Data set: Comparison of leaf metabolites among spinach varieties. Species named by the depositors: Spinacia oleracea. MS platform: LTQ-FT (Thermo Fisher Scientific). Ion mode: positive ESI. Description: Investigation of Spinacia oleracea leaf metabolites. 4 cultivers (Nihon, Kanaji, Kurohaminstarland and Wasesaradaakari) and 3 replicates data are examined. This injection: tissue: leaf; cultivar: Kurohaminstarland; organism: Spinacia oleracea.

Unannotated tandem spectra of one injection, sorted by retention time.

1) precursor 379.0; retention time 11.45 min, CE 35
strong (>30%): 310.0 311.0

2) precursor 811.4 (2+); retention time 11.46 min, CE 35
strong (>30%): 680.2 736.8
medium (5-30%): 666.2 680.9 722.9 737.4 788.3 793.7 1164.5 1165.5

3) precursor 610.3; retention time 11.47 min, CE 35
strong (>30%): 397.2 398.3 448.2 449.3 578.3
medium (5-30%): 195.1 366.2 369.3 436.2 437.2

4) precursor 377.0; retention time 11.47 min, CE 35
strong (>30%): 309.0
medium (5-30%): 308.0

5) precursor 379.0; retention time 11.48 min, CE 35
strong (>30%): 310.0 310.9

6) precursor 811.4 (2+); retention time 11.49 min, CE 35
strong (>30%): 680.4 736.9
medium (5-30%): 666.3 679.8 723.0 788.5 793.6 1066.5 1165.5 1222.5

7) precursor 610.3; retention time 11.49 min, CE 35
strong (>30%): 397.2 398.2 448.2 449.3 578.3
medium (5-30%): 195.2 366.2 369.3 437.1 577.7

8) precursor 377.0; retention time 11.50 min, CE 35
strong (>30%): 308.1 309.0

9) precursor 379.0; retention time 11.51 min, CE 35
strong (>30%): 310.1 311.0

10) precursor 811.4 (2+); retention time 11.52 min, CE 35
strong (>30%): 680.2 736.8
medium (5-30%): 666.5 680.9 722.9 737.5 788.3 1066.5 1164.5 1165.5

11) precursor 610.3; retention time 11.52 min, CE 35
strong (>30%): 397.2 398.2 448.2 449.2 578.2
medium (5-30%): 195.1 366.3 368.1 369.1 437.1

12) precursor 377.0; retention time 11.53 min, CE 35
strong (>30%): 308.0 309.0
weak (<5%): 259.1

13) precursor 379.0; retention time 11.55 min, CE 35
strong (>30%): 310.1 311.0
weak (<5%): 360.9

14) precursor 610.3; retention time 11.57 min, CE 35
strong (>30%): 397.2 398.2 448.2 449.2 578.3
medium (5-30%): 195.2 365.2 366.3 436.3 437.2

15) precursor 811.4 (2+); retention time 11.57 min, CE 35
strong (>30%): 680.3 736.7 737.5
medium (5-30%): 666.5 723.0 728.1 788.5 1164.8 1165.6 1222.5

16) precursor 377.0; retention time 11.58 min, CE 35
strong (>30%): 307.9 308.9
weak (<5%): 259.0

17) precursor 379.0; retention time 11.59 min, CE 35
strong (>30%): 310.9
medium (5-30%): 310.0

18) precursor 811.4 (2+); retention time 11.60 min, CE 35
strong (>30%): 680.2 737.1
medium (5-30%): 666.3 680.9 722.9 736.4 788.5 793.6 1164.5 1165.5

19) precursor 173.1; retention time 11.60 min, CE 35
strong (>30%): 132.2 145.2 155.2 156.2 163.9
medium (5-30%): 59.3 117.0 130.4 131.3 164.7

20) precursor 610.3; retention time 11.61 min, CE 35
strong (>30%): 397.2 398.2 448.2 449.2 578.3
medium (5-30%): 195.1 365.2 366.2 369.1 437.2

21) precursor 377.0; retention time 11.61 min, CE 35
strong (>30%): 308.0 309.0
weak (<5%): 259.1

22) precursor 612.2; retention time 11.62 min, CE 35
strong (>30%): 398.3 399.2 400.4 449.2 450.2 451.3 579.3 580.2
medium (5-30%): 194.9 397.4

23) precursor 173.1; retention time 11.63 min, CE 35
strong (>30%): 127.2 131.1 132.2 145.3 155.1 156.2 163.9
medium (5-30%): 117.2 143.3 150.3

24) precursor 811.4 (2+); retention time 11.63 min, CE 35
strong (>30%): 680.3 736.8 737.5
medium (5-30%): 666.4 681.0 722.8 788.4 793.6 1165.6 1222.6

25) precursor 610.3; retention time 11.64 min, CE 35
strong (>30%): 397.2 398.2 448.2 449.2 578.3
medium (5-30%): 195.3 236.2 365.2 366.3 437.2

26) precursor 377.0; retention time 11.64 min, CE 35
strong (>30%): 308.1 308.9
weak (<5%): 259.2

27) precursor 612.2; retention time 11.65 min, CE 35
strong (>30%): 398.3 399.2 400.2 449.2 450.2 451.3
medium (5-30%): 369.3 397.2 579.1 580.3

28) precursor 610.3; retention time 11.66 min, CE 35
strong (>30%): 397.2 398.2 448.2 449.2
medium (5-30%): 195.1 365.2 368.1 436.1 577.3 578.3

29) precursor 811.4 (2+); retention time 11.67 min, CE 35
strong (>30%): 680.4 736.9
medium (5-30%): 666.5 679.8 722.8 788.3 793.6 1164.7 1165.6 1222.5

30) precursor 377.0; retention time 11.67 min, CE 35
strong (>30%): 308.0 308.9
weak (<5%): 259.1

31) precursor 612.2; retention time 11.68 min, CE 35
strong (>30%): 398.2 399.3 400.3 449.4 450.2 451.2
medium (5-30%): 397.2 438.2 579.2 580.3

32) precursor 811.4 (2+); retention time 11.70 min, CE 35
strong (>30%): 680.3 736.8 737.5
medium (5-30%): 666.2 680.9 722.7 788.5 793.6 1165.5 1222.6

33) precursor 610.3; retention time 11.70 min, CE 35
strong (>30%): 397.2 398.2 448.2 449.2 578.3
medium (5-30%): 195.3 366.2 368.2 369.3 437.3

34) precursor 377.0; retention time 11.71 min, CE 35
strong (>30%): 307.9 308.9
weak (<5%): 259.2

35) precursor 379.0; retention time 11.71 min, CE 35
strong (>30%): 310.1 311.0
weak (<5%): 261.0

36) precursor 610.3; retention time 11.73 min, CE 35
strong (>30%): 397.2 398.2 448.3 449.2 578.2
medium (5-30%): 195.1 366.3 369.1 436.1 437.1

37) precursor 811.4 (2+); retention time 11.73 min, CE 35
strong (>30%): 680.2 736.9
medium (5-30%): 666.2 680.9 722.8 788.5 1066.4 1165.5 1166.6 1222.5

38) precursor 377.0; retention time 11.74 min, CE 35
strong (>30%): 308.0 309.0
weak (<5%): 259.0

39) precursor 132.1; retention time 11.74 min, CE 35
strong (>30%): 86.3

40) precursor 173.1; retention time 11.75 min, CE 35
strong (>30%): 117.3 127.2 130.5 131.3 132.3 145.2 155.1 156.2 164.0 164.8

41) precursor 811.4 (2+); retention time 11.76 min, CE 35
strong (>30%): 680.5 736.8
medium (5-30%): 666.1 679.9 722.8 737.5 788.5 793.5 1164.6 1165.5

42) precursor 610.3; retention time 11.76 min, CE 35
strong (>30%): 397.2 398.2 448.2 449.1 578.3
medium (5-30%): 195.2 366.2 369.1 436.1 437.1

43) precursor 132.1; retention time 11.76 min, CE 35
strong (>30%): 86.2

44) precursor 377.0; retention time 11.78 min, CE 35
strong (>30%): 308.0 309.0
weak (<5%): 259.1

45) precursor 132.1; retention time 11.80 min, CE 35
strong (>30%): 86.3

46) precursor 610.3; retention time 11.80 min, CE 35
strong (>30%): 397.2 398.2 448.2 449.2 578.3
medium (5-30%): 195.2 365.2 366.2 369.2 437.1

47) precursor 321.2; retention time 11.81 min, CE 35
strong (>30%): 132.2 190.2
medium (5-30%): 172.1 261.0
weak (<5%): 130.2 201.1 231.1 275.1 303.2

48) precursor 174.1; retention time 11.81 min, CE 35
strong (>30%): 153.2 164.8
medium (5-30%): 114.3 128.2 132.3 143.7 150.7 151.8 156.3 161.9

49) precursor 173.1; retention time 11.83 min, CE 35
strong (>30%): 117.2 127.2 130.3 131.3 132.2 143.3 145.2 155.2 156.3 164.3

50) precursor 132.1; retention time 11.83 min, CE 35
strong (>30%): 86.3

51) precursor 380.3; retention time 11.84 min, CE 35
strong (>30%): 311.9
medium (5-30%): 249.1
weak (<5%): 173.1

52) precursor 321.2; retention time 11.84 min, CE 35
strong (>30%): 132.3 190.0
medium (5-30%): 172.2 261.0 303.0
weak (<5%): 130.1 201.1 221.0 230.9 275.0

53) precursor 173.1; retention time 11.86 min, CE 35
strong (>30%): 59.4 117.3 127.2 130.1 131.1 132.1 145.3 155.2 156.3 164.0

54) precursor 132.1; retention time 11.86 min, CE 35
strong (>30%): 86.3

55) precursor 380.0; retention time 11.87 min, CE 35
strong (>30%): 312.0
medium (5-30%): 249.2
weak (<5%): 310.2

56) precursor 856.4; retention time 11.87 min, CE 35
strong (>30%): 724.2 724.9 758.4 823.8

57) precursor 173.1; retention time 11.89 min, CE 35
strong (>30%): 117.1 127.3 130.5 131.5 132.2 145.3 155.2 156.3 164.2
medium (5-30%): 150.4

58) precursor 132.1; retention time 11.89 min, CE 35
strong (>30%): 86.3

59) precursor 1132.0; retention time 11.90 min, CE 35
strong (>30%): 420.2 825.1

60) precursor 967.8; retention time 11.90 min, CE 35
strong (>30%): 681.7 830.0 922.5

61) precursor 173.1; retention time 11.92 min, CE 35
strong (>30%): 59.3 117.3 127.2 130.3 131.2 132.2 145.2 155.1 156.1 164.0

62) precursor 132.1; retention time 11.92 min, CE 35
strong (>30%): 86.3

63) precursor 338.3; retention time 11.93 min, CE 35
strong (>30%): 132.2 207.1
medium (5-30%): 151.2
weak (<5%): 145.3 320.2 321.2

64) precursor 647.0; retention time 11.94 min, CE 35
strong (>30%): 389.0 418.0 428.3 518.1 531.3 553.9 587.5 610.9 619.3
medium (5-30%): 625.9

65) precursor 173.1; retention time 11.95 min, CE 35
strong (>30%): 59.4 117.2 131.3 132.1 143.1 145.2 152.4 155.2 156.1 164.1

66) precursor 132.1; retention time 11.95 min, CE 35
strong (>30%): 86.2

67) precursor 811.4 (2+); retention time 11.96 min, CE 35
strong (>30%): 680.5 736.7 737.4 788.6
medium (5-30%): 666.2 679.8 722.7 794.0 1164.7 1165.5

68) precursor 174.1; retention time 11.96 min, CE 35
strong (>30%): 115.2 157.2
medium (5-30%): 72.3 73.3 114.2 128.2 132.2 156.1 165.3
weak (<5%): 153.1

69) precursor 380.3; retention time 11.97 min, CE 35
strong (>30%): 311.9
medium (5-30%): 249.0
weak (<5%): 173.2

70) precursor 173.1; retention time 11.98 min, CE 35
strong (>30%): 59.4 117.3 130.3 131.2 132.1 145.2 152.7 155.2 156.3
medium (5-30%): 127.2

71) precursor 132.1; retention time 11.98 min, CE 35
strong (>30%): 86.3

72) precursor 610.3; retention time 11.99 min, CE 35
strong (>30%): 397.2 398.3 448.1 449.2 578.3
medium (5-30%): 195.1 366.2 369.3 436.3 437.2

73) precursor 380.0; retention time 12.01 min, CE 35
strong (>30%): 311.9
weak (<5%): 249.1 310.0

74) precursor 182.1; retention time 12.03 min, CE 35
strong (>30%): 165.1
medium (5-30%): 136.2

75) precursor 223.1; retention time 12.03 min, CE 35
strong (>30%): 152.2 153.2 195.1 205.2
medium (5-30%): 137.3 177.2 178.9 181.0 207.1 213.0

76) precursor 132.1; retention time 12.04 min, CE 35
strong (>30%): 86.3

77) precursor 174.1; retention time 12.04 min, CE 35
strong (>30%): 115.3 156.2 157.3
medium (5-30%): 114.2 128.2 132.2 145.1 146.1 153.2 165.0

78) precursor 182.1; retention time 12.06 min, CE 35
strong (>30%): 165.1
medium (5-30%): 136.2

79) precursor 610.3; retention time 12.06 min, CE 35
strong (>30%): 397.2 398.3 448.2 449.3 578.2
medium (5-30%): 195.1 366.2 368.1 369.2 437.2

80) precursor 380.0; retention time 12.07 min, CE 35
strong (>30%): 311.5 312.1
weak (<5%): 249.1 309.9

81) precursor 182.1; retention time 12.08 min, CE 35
strong (>30%): 165.1
medium (5-30%): 136.2

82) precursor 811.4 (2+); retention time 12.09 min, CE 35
strong (>30%): 680.5 736.8 737.5
medium (5-30%): 666.2 679.9 722.9 788.5 793.6 1164.6 1165.5

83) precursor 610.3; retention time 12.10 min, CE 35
strong (>30%): 397.2 398.2 448.2 449.3 578.3
medium (5-30%): 195.2 366.3 369.2 436.2 437.1

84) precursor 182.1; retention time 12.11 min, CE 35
strong (>30%): 165.1
medium (5-30%): 136.2

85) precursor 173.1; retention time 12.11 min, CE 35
strong (>30%): 145.1 155.2 163.6
medium (5-30%): 117.4 126.9 131.3 132.2 156.2 164.2 172.9

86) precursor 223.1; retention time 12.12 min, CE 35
strong (>30%): 152.2 195.1 205.2 207.1
medium (5-30%): 111.0 153.2 160.1 177.2 187.1 200.8

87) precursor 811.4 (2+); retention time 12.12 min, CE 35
strong (>30%): 680.2 736.8
medium (5-30%): 666.2 681.0 722.8 737.5 788.5 793.9 1164.4 1165.4

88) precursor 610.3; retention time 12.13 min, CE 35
strong (>30%): 397.2 398.2 448.2 449.3 578.3
medium (5-30%): 195.1 366.2 369.2 436.2 437.2

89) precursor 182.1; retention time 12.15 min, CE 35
strong (>30%): 165.1
medium (5-30%): 136.3

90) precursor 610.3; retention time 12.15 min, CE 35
strong (>30%): 397.3 398.3 448.2 449.3
medium (5-30%): 195.2 366.2 369.3 437.2 577.7 578.3

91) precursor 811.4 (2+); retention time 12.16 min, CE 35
strong (>30%): 680.5 736.9
medium (5-30%): 666.2 679.9 722.7 788.4 793.7 1164.7 1165.5 1222.5

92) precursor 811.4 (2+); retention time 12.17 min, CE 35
strong (>30%): 680.2 736.9
medium (5-30%): 666.3 680.8 722.5 723.1 788.5 793.5 1164.4 1165.5

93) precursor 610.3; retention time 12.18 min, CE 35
strong (>30%): 397.2 398.2 448.2 449.2 578.2
medium (5-30%): 195.2 366.3 369.2 436.3 437.3

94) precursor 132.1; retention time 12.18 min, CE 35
strong (>30%): 86.3

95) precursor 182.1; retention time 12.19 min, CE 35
strong (>30%): 165.1
medium (5-30%): 136.2

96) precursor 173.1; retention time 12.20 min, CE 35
strong (>30%): 127.3 132.2 145.2 152.2 155.2 156.2 164.1
medium (5-30%): 59.3 130.4 131.2

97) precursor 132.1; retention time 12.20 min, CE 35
strong (>30%): 86.3

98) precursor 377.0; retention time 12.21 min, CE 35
strong (>30%): 308.0 309.0
weak (<5%): 359.1

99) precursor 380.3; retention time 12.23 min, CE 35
strong (>30%): 311.9
medium (5-30%): 249.1
weak (<5%): 173.0

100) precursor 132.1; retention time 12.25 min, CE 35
strong (>30%): 86.3
